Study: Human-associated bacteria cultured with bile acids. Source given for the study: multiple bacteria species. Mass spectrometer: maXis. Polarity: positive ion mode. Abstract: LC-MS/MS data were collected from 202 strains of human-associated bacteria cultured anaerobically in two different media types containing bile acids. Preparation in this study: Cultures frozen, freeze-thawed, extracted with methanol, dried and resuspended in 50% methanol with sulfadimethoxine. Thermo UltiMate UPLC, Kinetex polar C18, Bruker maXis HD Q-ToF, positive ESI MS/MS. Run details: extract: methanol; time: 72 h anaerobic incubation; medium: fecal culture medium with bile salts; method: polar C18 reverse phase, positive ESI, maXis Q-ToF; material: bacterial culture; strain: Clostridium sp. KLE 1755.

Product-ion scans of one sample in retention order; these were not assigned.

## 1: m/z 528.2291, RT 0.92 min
(85.028, 3)|(97.027, 6)|(115.038, 13)|(131.056, 4)|(144.101, 3)
(152.053, 3)|(154.049, 3)|(155.085, 2)|(157.050, 2)|(164.108, 2)
(182.118, 6)|(186.121, 2)|(187.108, 2)|(190.070, 3)|(191.070, 2)
(200.129, 28)|(201.134, 5)|(210.114, 8)|(218.140, 17)|(228.124, 17)
(244.131, 2)|(246.134, 100)|(247.137, 16)|(264.137, 2)|(332.166, 4)
(378.178, 5)|(464.214, 5)|(510.217, 3)

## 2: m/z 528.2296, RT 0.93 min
(85.026, 3)|(86.094, 2)|(97.029, 10)|(115.038, 4)|(131.056, 4)
(132.100, 4)|(133.051, 4)|(144.104, 3)|(155.084, 3)|(182.119, 3)
(186.109, 2)|(200.128, 41)|(201.133, 3)|(210.113, 7)|(218.140, 14)
(219.150, 3)|(228.124, 16)|(244.128, 2)|(246.133, 100)|(247.137, 13)
(248.134, 4)|(264.140, 3)|(288.143, 2)|(332.173, 5)|(360.162, 2)
(378.182, 3)|(379.176, 3)|(464.215, 4)

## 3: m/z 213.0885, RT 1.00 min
(79.052, 3)|(82.064, 4)|(83.061, 3)|(84.960, 9)|(85.038, 5)
(88.038, 3)|(93.046, 6)|(97.074, 3)|(98.062, 3)|(99.091, 5)
(110.062, 3)|(113.032, 4)|(116.069, 7)|(125.070, 100)|(126.073, 10)
(127.086, 6)|(130.086, 3)|(140.985, 5)|(145.077, 3)|(147.108, 3)
(153.062, 7)|(154.027, 4)|(157.018, 3)|(170.915, 5)|(182.089, 4)
(195.074, 12)|(196.076, 8)|(197.091, 3)

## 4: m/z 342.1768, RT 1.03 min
(84.047, 11)|(84.080, 14)|(86.095, 14)|(101.069, 23)|(120.064, 16)
(127.086, 30)|(136.062, 14)|(140.082, 13)|(152.053, 13)|(155.084, 21)
(156.074, 15)|(158.099, 19)|(170.045, 17)|(175.119, 22)|(186.130, 18)
(199.109, 26)|(227.098, 17)|(235.102, 11)|(241.029, 13)|(255.145, 40)
(257.061, 11)|(269.171, 12)|(278.149, 36)|(284.124, 30)|(312.164, 12)
(329.193, 100)|(330.195, 31)|(334.165, 12)

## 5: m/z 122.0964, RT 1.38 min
(77.038, 56)|(79.053, 41)|(80.056, 5)|(81.035, 5)|(91.054, 4)
(95.049, 16)|(103.054, 71)|(104.056, 4)|(105.044, 34)|(105.069, 100)
(106.073, 14)|(109.944, 3)|(119.073, 6)|(120.080, 6)

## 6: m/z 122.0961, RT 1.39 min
(76.886, 2)|(77.038, 41)|(79.054, 86)|(80.052, 4)|(81.032, 4)
(81.061, 4)|(90.947, 3)|(91.007, 4)|(91.055, 4)|(95.049, 7)
(98.994, 4)|(103.053, 58)|(104.057, 14)|(105.044, 7)|(105.069, 100)
(106.073, 13)|(107.077, 3)|(118.066, 5)|(120.082, 4)|(122.095, 4)

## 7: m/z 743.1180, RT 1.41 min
(105.069, 25)|(112.084, 2)|(122.095, 19)|(123.099, 4)|(141.107, 2)
(157.098, 3)|(185.091, 2)|(210.100, 2)|(220.121, 2)|(311.954, 2)
(416.048, 2)|(470.161, 2)|(471.224, 2)|(475.102, 2)|(479.013, 2)
(489.574, 3)|(496.008, 3)|(501.230, 2)|(508.489, 2)|(520.939, 3)
(539.993, 5)|(590.721, 2)|(622.029, 100)|(623.034, 10)|(637.183, 2)
(682.014, 2)|(741.252, 2)|(741.350, 3)

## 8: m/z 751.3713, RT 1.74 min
(143.084, 10)|(147.110, 11)|(152.059, 16)|(171.080, 8)|(222.102, 14)
(244.164, 48)|(283.101, 12)|(289.017, 8)|(290.157, 8)|(301.183, 20)
(365.142, 12)|(380.162, 15)|(420.924, 12)|(428.161, 9)|(437.192, 9)
(469.281, 11)|(508.295, 11)|(526.304, 13)|(540.149, 9)|(547.261, 8)
(563.455, 10)|(602.738, 9)|(606.613, 8)|(644.044, 10)|(710.928, 10)
(719.269, 9)|(735.276, 10)|(751.372, 100)

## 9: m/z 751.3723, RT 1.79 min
(98.067, 11)|(129.052, 11)|(129.094, 11)|(152.064, 12)|(156.085, 11)
(189.089, 13)|(242.082, 14)|(244.164, 42)|(281.098, 10)|(283.105, 13)
(283.182, 22)|(301.187, 37)|(303.103, 11)|(353.067, 13)|(353.176, 12)
(380.165, 43)|(389.072, 11)|(469.284, 16)|(480.228, 18)|(526.295, 35)
(531.222, 10)|(557.177, 12)|(603.985, 16)|(620.445, 10)|(642.639, 14)
(666.308, 14)|(721.145, 18)|(751.371, 100)

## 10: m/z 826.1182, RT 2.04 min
(144.084, 1)|(146.059, 3)|(159.091, 2)|(188.070, 39)|(189.075, 4)
(205.098, 7)|(206.096, 2)|(540.003, 1)|(621.912, 1)|(622.029, 100)
(623.031, 12)|(624.032, 2)

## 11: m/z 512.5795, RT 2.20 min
(84.043, 20)|(86.061, 25)|(127.093, 16)|(129.101, 39)|(130.050, 19)
(139.085, 19)|(156.082, 26)|(175.117, 17)|(186.124, 18)|(187.109, 100)
(189.083, 16)|(198.124, 16)|(215.138, 24)|(226.151, 18)|(268.136, 25)
(285.163, 24)|(296.123, 21)|(329.127, 17)|(371.175, 17)|(378.209, 15)
(414.196, 15)|(424.179, 19)|(439.198, 17)|(448.210, 25)|(497.250, 37)
(503.267, 23)|(509.769, 16)|(510.294, 16)

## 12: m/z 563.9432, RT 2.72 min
(84.079, 13)|(86.095, 19)|(116.074, 11)|(120.082, 14)|(129.104, 20)
(132.073, 16)|(146.053, 19)|(155.079, 10)|(159.095, 11)|(183.149, 52)
(185.096, 14)|(187.090, 10)|(188.070, 100)|(202.080, 11)|(205.048, 10)
(205.099, 22)|(211.144, 41)|(227.177, 17)|(229.119, 29)|(229.149, 11)
(249.168, 10)|(258.145, 13)|(270.054, 10)|(298.104, 14)|(447.704, 11)
(513.241, 16)|(518.751, 12)|(562.277, 20)

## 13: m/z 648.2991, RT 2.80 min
(102.056, 17)|(120.079, 22)|(129.102, 25)|(180.112, 17)|(201.122, 17)
(317.138, 19)|(337.194, 22)|(422.155, 19)|(431.707, 34)|(432.721, 16)
(524.242, 21)|(528.283, 68)|(530.738, 23)|(554.285, 17)|(572.278, 57)
(572.604, 58)|(573.287, 17)|(595.800, 17)|(600.640, 23)|(600.979, 31)
(601.299, 31)|(610.304, 48)|(610.634, 16)|(615.651, 51)|(615.971, 100)
(616.311, 42)|(616.968, 27)|(617.971, 16)

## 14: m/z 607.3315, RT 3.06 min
(85.026, 12)|(86.100, 17)|(87.100, 12)|(129.104, 35)|(134.902, 13)
(185.166, 15)|(199.105, 30)|(213.123, 22)|(230.114, 100)|(244.092, 17)
(270.073, 12)|(303.089, 18)|(340.212, 13)|(366.217, 17)|(395.234, 11)
(411.006, 13)|(414.228, 14)|(426.199, 12)|(434.884, 13)|(450.913, 12)
(496.187, 14)|(497.299, 18)|(507.059, 11)|(520.304, 11)|(527.998, 13)
(548.320, 13)|(560.311, 12)|(594.320, 14)

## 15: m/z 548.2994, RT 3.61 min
(83.021, 16)|(86.095, 64)|(119.049, 25)|(120.080, 36)|(121.066, 17)
(136.074, 100)|(165.056, 35)|(182.083, 46)|(228.169, 35)|(229.104, 17)
(245.115, 20)|(271.137, 20)|(324.179, 20)|(332.194, 16)|(339.210, 52)
(342.177, 15)|(354.385, 15)|(381.213, 14)|(406.885, 14)|(410.241, 25)
(429.758, 15)|(436.849, 17)|(447.221, 16)|(470.246, 27)|(491.188, 14)
(513.298, 16)|(541.281, 38)|(542.285, 18)

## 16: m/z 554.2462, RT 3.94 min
(123.079, 6)|(127.123, 4)|(143.124, 5)|(156.138, 5)|(164.921, 5)
(184.111, 4)|(207.055, 6)|(207.952, 7)|(220.964, 5)|(224.181, 4)
(262.947, 6)|(293.103, 5)|(304.952, 5)|(320.094, 4)|(342.223, 6)
(348.928, 4)|(359.176, 4)|(367.383, 7)|(375.062, 5)|(393.662, 5)
(445.194, 6)|(464.114, 5)|(491.108, 6)|(501.206, 6)|(518.221, 7)
(519.239, 7)|(536.253, 5)|(554.250, 100)

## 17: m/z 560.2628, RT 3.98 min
(110.070, 3)|(126.053, 4)|(186.922, 3)|(209.010, 4)|(212.148, 3)
(270.066, 3)|(285.113, 4)|(288.008, 3)|(332.984, 3)|(345.149, 4)
(406.085, 4)|(410.144, 3)|(425.378, 5)|(428.139, 4)|(443.219, 4)
(444.979, 3)|(464.962, 3)|(467.021, 4)|(469.805, 3)|(504.234, 3)
(506.226, 5)|(523.376, 3)|(537.243, 4)|(554.246, 8)|(556.255, 4)
(557.244, 9)|(558.232, 8)|(560.263, 100)

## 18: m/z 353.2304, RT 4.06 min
(84.079, 16)|(91.051, 7)|(101.057, 7)|(119.074, 7)|(138.920, 9)
(140.064, 7)|(145.102, 8)|(147.112, 15)|(159.113, 7)|(174.078, 9)
(206.083, 8)|(207.079, 9)|(215.107, 8)|(234.126, 8)|(236.977, 7)
(238.900, 7)|(239.194, 7)|(241.110, 11)|(262.877, 9)|(270.906, 7)
(271.005, 9)|(271.098, 8)|(272.128, 8)|(287.117, 13)|(288.957, 9)
(309.116, 7)|(315.187, 7)|(353.230, 100)

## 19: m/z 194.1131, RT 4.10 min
(81.069, 6)|(96.086, 5)|(102.969, 8)|(107.048, 41)|(111.009, 5)
(129.023, 6)|(132.897, 12)|(134.036, 8)|(135.043, 100)|(136.049, 22)
(149.046, 8)|(170.914, 8)|(181.076, 4)|(185.048, 4)|(186.927, 7)
(188.925, 7)|(194.111, 5)

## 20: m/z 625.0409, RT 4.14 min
(289.945, 1)|(331.952, 2)|(393.971, 3)|(413.978, 2)|(415.973, 2)
(455.991, 3)|(475.993, 4)|(477.991, 5)|(540.005, 14)|(541.005, 2)
(558.015, 5)|(622.029, 100)|(623.032, 17)

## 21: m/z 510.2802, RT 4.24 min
(86.094, 6)|(113.024, 9)|(120.001, 6)|(140.094, 7)|(169.990, 5)
(228.060, 6)|(252.826, 6)|(253.157, 5)|(269.041, 8)|(298.675, 7)
(337.035, 5)|(342.326, 5)|(343.109, 8)|(365.029, 7)|(366.194, 5)
(373.461, 6)|(380.185, 7)|(390.845, 5)|(395.330, 6)|(417.181, 6)
(441.216, 6)|(451.258, 5)|(456.243, 11)|(458.717, 5)|(464.836, 5)
(474.280, 5)|(491.131, 5)|(510.281, 100)

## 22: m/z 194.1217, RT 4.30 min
(79.052, 9)|(85.961, 9)|(91.055, 12)|(92.896, 7)|(98.060, 9)
(107.050, 69)|(122.093, 7)|(125.988, 11)|(129.940, 5)|(135.044, 100)
(149.106, 10)|(149.904, 9)|(152.905, 11)|(154.941, 10)|(159.901, 9)
(165.895, 7)|(174.038, 14)|(188.928, 17)

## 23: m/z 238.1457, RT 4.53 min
(76.971, 6)|(84.960, 6)|(109.066, 18)|(119.084, 11)|(123.042, 6)
(130.889, 7)|(132.982, 7)|(135.104, 9)|(135.122, 7)|(136.110, 19)
(136.920, 8)|(137.078, 8)|(148.905, 6)|(149.085, 10)|(154.943, 6)
(163.103, 9)|(167.920, 6)|(168.981, 8)|(169.919, 7)|(178.123, 100)
(179.127, 14)|(186.979, 8)|(194.899, 7)|(195.146, 8)|(202.019, 10)
(205.932, 7)|(214.925, 7)|(224.951, 10)

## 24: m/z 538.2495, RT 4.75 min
(104.105, 7)|(105.100, 3)|(128.954, 3)|(133.978, 4)|(184.073, 11)
(204.114, 6)|(207.931, 4)|(243.092, 5)|(279.847, 4)|(309.953, 3)
(338.861, 3)|(352.916, 7)|(359.167, 3)|(363.080, 4)|(374.402, 3)
(384.841, 3)|(404.720, 3)|(455.254, 4)|(459.538, 4)|(463.224, 4)
(478.844, 4)|(502.230, 17)|(503.235, 8)|(520.250, 17)|(520.336, 3)
(521.240, 9)|(524.569, 6)|(538.254, 100)

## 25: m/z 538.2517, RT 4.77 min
(166.034, 4)|(168.911, 5)|(184.074, 17)|(195.988, 5)|(224.930, 5)
(227.040, 4)|(250.149, 4)|(258.862, 5)|(262.907, 5)|(298.817, 3)
(353.209, 7)|(366.120, 5)|(373.782, 4)|(378.078, 4)|(411.271, 5)
(418.716, 5)|(449.214, 4)|(458.904, 4)|(471.152, 4)|(502.227, 23)
(503.239, 5)|(514.977, 4)|(518.330, 4)|(519.325, 4)|(520.240, 30)
(521.241, 8)|(522.228, 4)|(538.251, 100)

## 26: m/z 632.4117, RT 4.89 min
(159.114, 3)|(161.132, 2)|(199.147, 2)|(213.164, 2)|(227.145, 2)
(245.152, 2)|(273.181, 2)|(319.240, 3)|(337.251, 6)|(338.258, 2)
(355.264, 100)|(356.267, 31)|(357.272, 3)|(373.276, 19)|(374.276, 3)
(410.248, 1)|(410.753, 2)|(419.772, 2)|(420.265, 1)|(431.281, 10)
(432.279, 4)|(447.242, 14)|(448.250, 5)|(449.242, 2)|(465.253, 26)
(466.256, 7)|(483.263, 7)|(484.282, 2)

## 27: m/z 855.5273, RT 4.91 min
(124.932, 5)|(152.062, 7)|(355.265, 9)|(356.268, 18)|(431.279, 31)
(432.292, 6)|(439.333, 5)|(443.321, 8)|(447.247, 74)|(448.246, 13)
(448.943, 7)|(449.251, 9)|(453.263, 12)|(465.250, 75)|(465.737, 6)
(466.260, 12)|(469.258, 11)|(483.262, 23)|(608.331, 7)|(624.382, 5)
(641.225, 8)|(651.378, 6)|(674.358, 5)|(689.309, 8)|(700.374, 7)
(727.835, 6)|(795.788, 5)|(855.524, 100)

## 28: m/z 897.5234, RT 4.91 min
(80.948, 9)|(86.096, 3)|(158.115, 3)|(355.264, 10)|(373.270, 6)
(429.267, 3)|(431.277, 16)|(432.279, 13)|(433.282, 3)|(453.258, 15)
(463.222, 4)|(465.256, 5)|(471.264, 3)|(473.218, 3)|(486.247, 3)
(489.236, 100)|(490.242, 44)|(490.333, 3)|(491.232, 31)|(492.239, 7)
(545.206, 5)|(650.385, 5)|(660.369, 4)|(731.575, 3)|(855.548, 4)
(856.527, 6)|(857.544, 7)|(858.526, 3)

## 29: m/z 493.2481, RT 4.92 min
(80.948, 6)|(82.944, 12)|(159.025, 6)|(174.156, 6)|(213.165, 6)
(242.196, 6)|(355.259, 8)|(393.208, 13)|(411.212, 17)|(413.214, 6)
(420.419, 6)|(429.241, 19)|(430.227, 12)|(431.274, 63)|(432.279, 18)
(433.293, 7)|(439.239, 7)|(447.239, 99)|(448.244, 25)|(449.257, 7)
(453.259, 16)|(458.742, 6)|(465.252, 100)|(466.252, 28)|(467.254, 10)
(471.275, 9)|(483.260, 33)|(485.255, 8)

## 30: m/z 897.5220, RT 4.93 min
(230.113, 3)|(314.218, 3)|(355.261, 8)|(373.275, 3)|(431.276, 16)
(432.280, 7)|(453.257, 17)|(454.265, 5)|(457.254, 3)|(465.253, 3)
(488.280, 3)|(489.235, 100)|(489.339, 3)|(490.237, 21)|(491.235, 33)
(492.228, 9)|(493.255, 3)|(494.278, 4)|(607.386, 3)|(651.904, 3)
(659.874, 3)|(660.377, 3)|(698.889, 3)|(818.767, 3)|(855.527, 4)
(856.529, 4)|(884.431, 3)|(897.515, 3)

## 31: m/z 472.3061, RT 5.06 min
(134.963, 12)|(211.018, 5)|(216.182, 7)|(225.874, 5)|(247.044, 8)
(255.198, 5)|(257.967, 5)|(267.115, 8)|(296.987, 5)|(302.078, 7)
(358.268, 7)|(361.831, 5)|(383.817, 5)|(385.855, 5)|(387.158, 6)
(390.926, 5)|(399.215, 6)|(412.249, 7)|(415.088, 6)|(419.073, 7)
(429.175, 7)|(431.251, 21)|(445.189, 5)|(447.241, 7)|(449.266, 6)
(450.253, 9)|(454.285, 15)|(472.306, 100)

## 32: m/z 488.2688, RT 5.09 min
(86.097, 8)|(115.007, 7)|(116.920, 7)|(128.955, 7)|(145.059, 9)
(158.092, 7)|(159.021, 8)|(178.018, 7)|(193.884, 12)|(268.091, 9)
(274.968, 7)|(301.129, 8)|(320.824, 8)|(344.797, 7)|(353.874, 8)
(361.027, 10)|(367.180, 10)|(375.129, 7)|(405.033, 11)|(408.265, 10)
(411.216, 11)|(426.267, 16)|(432.916, 8)|(452.237, 15)|(461.266, 11)
(463.236, 9)|(481.707, 8)|(488.269, 100)

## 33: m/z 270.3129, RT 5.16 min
(80.947, 18)|(84.958, 19)|(102.128, 18)|(120.958, 5)|(129.001, 10)
(132.968, 10)|(150.903, 13)|(168.991, 7)|(173.950, 15)|(181.159, 13)
(183.068, 7)|(186.092, 8)|(186.220, 80)|(187.225, 6)|(188.885, 9)
(191.111, 9)|(198.989, 9)|(201.048, 13)|(203.897, 9)|(213.092, 8)
(225.065, 10)|(226.869, 8)|(235.034, 11)|(239.809, 10)|(249.085, 9)
(254.251, 6)|(270.314, 100)

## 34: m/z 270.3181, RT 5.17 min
(85.097, 7)|(95.088, 7)|(99.114, 6)|(102.123, 10)|(102.970, 11)
(111.042, 9)|(130.981, 9)|(146.985, 11)|(148.899, 9)|(162.004, 10)
(176.038, 15)|(184.208, 18)|(184.885, 10)|(186.223, 84)|(186.826, 8)
(192.080, 9)|(196.961, 10)|(197.139, 7)|(200.862, 9)|(208.913, 10)
(224.884, 5)|(226.119, 10)|(227.053, 7)|(227.251, 11)|(255.147, 9)
(267.002, 7)|(270.316, 100)

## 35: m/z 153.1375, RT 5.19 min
(93.067, 11)|(99.084, 9)|(99.989, 8)|(111.090, 14)|(113.968, 8)
(119.949, 7)|(123.026, 7)|(125.107, 5)|(128.942, 6)|(153.140, 100)

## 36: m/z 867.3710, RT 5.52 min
(223.131, 3)|(251.057, 2)|(342.958, 2)|(353.912, 2)|(412.844, 2)
(436.886, 4)|(437.193, 4)|(453.167, 100)|(454.168, 29)|(455.170, 11)
(456.111, 2)|(456.167, 4)|(464.828, 3)|(471.174, 3)|(480.835, 4)
(517.152, 3)|(523.916, 3)|(548.848, 2)|(565.874, 4)|(568.966, 2)
(578.907, 2)|(601.172, 3)|(609.001, 2)|(654.964, 2)|(674.916, 2)
(766.365, 2)|(775.246, 2)|(784.839, 2)

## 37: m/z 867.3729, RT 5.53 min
(137.035, 4)|(137.055, 4)|(162.862, 4)|(164.993, 4)|(183.145, 4)
(209.040, 4)|(216.980, 4)|(249.058, 4)|(262.932, 5)|(356.850, 4)
(409.202, 5)|(427.415, 5)|(438.196, 4)|(438.300, 4)|(453.168, 100)
(454.167, 24)|(455.167, 11)|(495.981, 5)|(550.851, 5)|(560.800, 4)
(571.340, 4)|(577.782, 4)|(611.754, 4)|(759.742, 5)|(779.092, 5)
(817.739, 4)|(819.044, 4)|(849.065, 4)

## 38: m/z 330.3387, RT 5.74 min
(76.926, 7)|(88.076, 6)|(94.063, 8)|(96.093, 11)|(102.091, 6)
(106.085, 10)|(112.987, 6)|(114.982, 7)|(136.012, 7)|(143.977, 9)
(159.116, 7)|(167.002, 6)|(177.064, 11)|(179.010, 7)|(211.095, 11)
(220.904, 6)|(239.113, 6)|(248.861, 6)|(260.040, 7)|(260.931, 7)
(261.102, 8)|(263.172, 7)|(271.108, 7)|(294.976, 6)|(301.088, 7)
(312.324, 6)|(313.323, 8)|(330.339, 100)

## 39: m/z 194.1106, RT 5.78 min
(76.925, 7)|(83.049, 9)|(107.048, 92)|(108.051, 16)|(109.064, 18)
(135.043, 100)|(136.046, 7)|(140.098, 8)|(149.005, 8)|(149.940, 10)
(153.069, 10)|(169.921, 9)|(185.925, 12)|(188.921, 5)|(192.106, 6)

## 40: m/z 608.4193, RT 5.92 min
(147.118, 2)|(161.132, 3)|(195.139, 3)|(215.181, 3)|(221.156, 3)
(243.212, 4)|(247.171, 3)|(261.188, 2)|(275.203, 3)|(321.258, 2)
(339.267, 4)|(357.279, 100)|(358.283, 25)|(359.288, 6)|(394.260, 4)
(403.268, 7)|(412.277, 4)|(412.773, 2)|(413.242, 2)|(421.280, 4)
(431.248, 12)|(432.249, 3)|(449.259, 26)|(450.260, 8)|(467.269, 17)
(468.272, 4)|(469.278, 2)|(599.922, 2)

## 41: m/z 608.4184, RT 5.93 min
(109.101, 2)|(189.162, 2)|(195.136, 2)|(215.175, 3)|(221.154, 3)
(249.181, 2)|(321.262, 3)|(339.271, 4)|(357.279, 100)|(358.284, 28)
(359.288, 4)|(394.763, 2)|(402.763, 3)|(403.268, 2)|(403.768, 3)
(411.269, 4)|(411.770, 3)|(412.275, 3)|(429.238, 3)|(431.250, 16)
(432.248, 3)|(447.243, 7)|(448.252, 3)|(449.258, 22)|(450.267, 6)
(451.263, 2)|(467.268, 9)|(468.271, 4)

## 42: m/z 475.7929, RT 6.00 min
(80.946, 36)|(104.105, 42)|(158.036, 16)|(167.043, 39)|(184.074, 100)
(240.098, 56)|(258.107, 17)|(261.147, 18)|(271.146, 23)|(280.147, 77)
(289.135, 17)|(289.155, 28)|(335.190, 20)|(337.208, 51)|(337.274, 87)
(413.236, 23)|(415.278, 77)|(430.237, 38)|(431.253, 70)|(432.251, 45)
(437.265, 34)|(447.248, 27)|(448.250, 42)|(449.254, 88)|(450.261, 22)
(467.264, 28)|(473.200, 48)|(475.795, 25)

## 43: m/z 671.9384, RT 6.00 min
(184.073, 6)|(262.091, 6)|(280.150, 34)|(280.306, 8)|(282.954, 7)
(289.155, 23)|(357.270, 12)|(391.129, 7)|(413.247, 6)|(429.225, 8)
(430.228, 6)|(447.251, 16)|(449.253, 17)|(450.276, 8)|(451.262, 6)
(465.257, 7)|(467.270, 12)|(474.788, 19)|(475.269, 10)|(475.793, 100)
(475.930, 8)|(476.298, 78)|(476.799, 34)|(477.789, 8)|(520.342, 43)
(521.348, 13)|(524.179, 7)|(542.326, 8)

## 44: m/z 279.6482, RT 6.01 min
(81.069, 8)|(86.095, 14)|(95.084, 9)|(104.105, 47)|(112.991, 40)
(123.117, 6)|(125.000, 15)|(131.003, 21)|(136.930, 10)|(139.032, 6)
(149.033, 6)|(150.039, 6)|(162.947, 15)|(167.041, 10)|(180.956, 9)
(181.026, 7)|(184.074, 100)|(192.959, 7)|(198.968, 24)|(210.965, 9)
(216.130, 5)|(216.974, 6)|(225.131, 7)|(226.011, 6)|(228.978, 17)
(240.098, 10)|(244.023, 7)|(258.043, 6)

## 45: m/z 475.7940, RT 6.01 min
(104.107, 54)|(184.074, 77)|(240.032, 9)|(240.099, 25)|(280.150, 100)
(289.158, 21)|(306.282, 12)|(337.202, 19)|(337.276, 48)|(338.210, 10)
(338.285, 9)|(396.189, 9)|(413.235, 21)|(415.280, 37)|(416.284, 18)
(429.238, 33)|(431.246, 31)|(432.251, 9)|(433.294, 14)|(437.263, 11)
(447.244, 29)|(448.247, 33)|(449.251, 49)|(450.254, 14)|(465.252, 37)
(467.245, 9)|(473.191, 17)|(474.208, 9)

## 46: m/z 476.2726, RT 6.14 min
(81.068, 8)|(82.939, 10)|(104.063, 8)|(120.967, 19)|(164.011, 9)
(195.000, 14)|(209.970, 10)|(214.934, 13)|(220.937, 9)|(270.119, 10)
(294.863, 8)|(295.151, 8)|(313.272, 50)|(314.276, 9)|(335.261, 10)
(353.274, 11)|(358.818, 12)|(360.818, 11)|(370.895, 9)|(373.839, 9)
(399.182, 11)|(407.935, 8)|(413.233, 9)|(415.222, 25)|(416.233, 12)
(429.062, 8)|(433.235, 100)|(434.245, 10)

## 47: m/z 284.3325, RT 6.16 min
(76.994, 11)|(77.035, 11)|(85.064, 8)|(95.082, 9)|(113.056, 10)
(118.921, 11)|(135.144, 11)|(136.957, 12)|(139.004, 8)|(140.918, 9)
(148.011, 12)|(167.150, 7)|(169.051, 7)|(174.857, 7)|(186.922, 10)
(197.113, 10)|(202.868, 7)|(210.929, 10)|(218.915, 7)|(220.859, 12)
(224.132, 11)|(226.896, 7)|(232.897, 6)|(235.898, 7)|(236.879, 7)
(242.922, 7)|(261.073, 10)|(284.333, 100)

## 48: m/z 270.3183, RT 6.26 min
(98.984, 5)|(104.106, 6)|(117.070, 7)|(124.122, 6)|(133.998, 12)
(139.002, 7)|(139.969, 8)|(155.042, 8)|(169.008, 6)|(184.175, 8)
(184.205, 13)|(186.220, 15)|(192.092, 5)|(222.139, 8)|(222.993, 6)
(225.039, 6)|(251.239, 5)|(255.105, 7)|(270.316, 100)

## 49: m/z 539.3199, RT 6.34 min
(86.094, 1)|(104.107, 3)|(123.112, 1)|(199.130, 1)|(203.048, 2)
(229.042, 2)|(239.244, 2)|(248.887, 2)|(262.803, 1)|(267.161, 2)
(270.992, 1)|(278.142, 2)|(320.011, 1)|(340.321, 14)|(341.334, 1)
(343.236, 2)|(378.120, 2)|(385.663, 2)|(414.231, 1)|(461.987, 1)
(483.198, 2)|(483.248, 1)|(484.382, 2)|(485.268, 2)|(492.870, 2)
(531.624, 2)|(536.478, 1)|(539.318, 100)

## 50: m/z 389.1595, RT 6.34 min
(83.059, 8)|(91.051, 9)|(92.057, 7)|(119.049, 10)|(157.002, 7)
(167.089, 10)|(199.033, 8)|(200.931, 7)|(211.023, 100)|(212.023, 9)
(229.033, 66)|(247.045, 71)|(248.048, 35)|(249.042, 9)|(252.895, 7)
(269.045, 9)|(284.120, 8)|(284.256, 8)|(287.056, 55)|(288.011, 8)
(288.057, 16)|(305.062, 20)|(306.057, 10)|(310.227, 10)|(323.076, 41)
(324.071, 8)|(325.061, 24)|(337.880, 11)

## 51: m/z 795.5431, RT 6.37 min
(133.937, 7)|(156.013, 7)|(200.864, 9)|(215.975, 8)|(312.291, 8)
(325.776, 6)|(351.193, 9)|(368.981, 7)|(378.084, 7)|(392.086, 7)
(428.322, 9)|(443.207, 8)|(473.768, 11)|(493.056, 8)|(513.010, 8)
(538.520, 100)|(539.524, 33)|(544.357, 6)|(548.169, 9)|(628.170, 7)
(643.087, 9)|(682.014, 6)|(723.104, 7)|(735.937, 6)|(745.950, 7)
(777.029, 8)|(778.531, 6)|(795.550, 46)
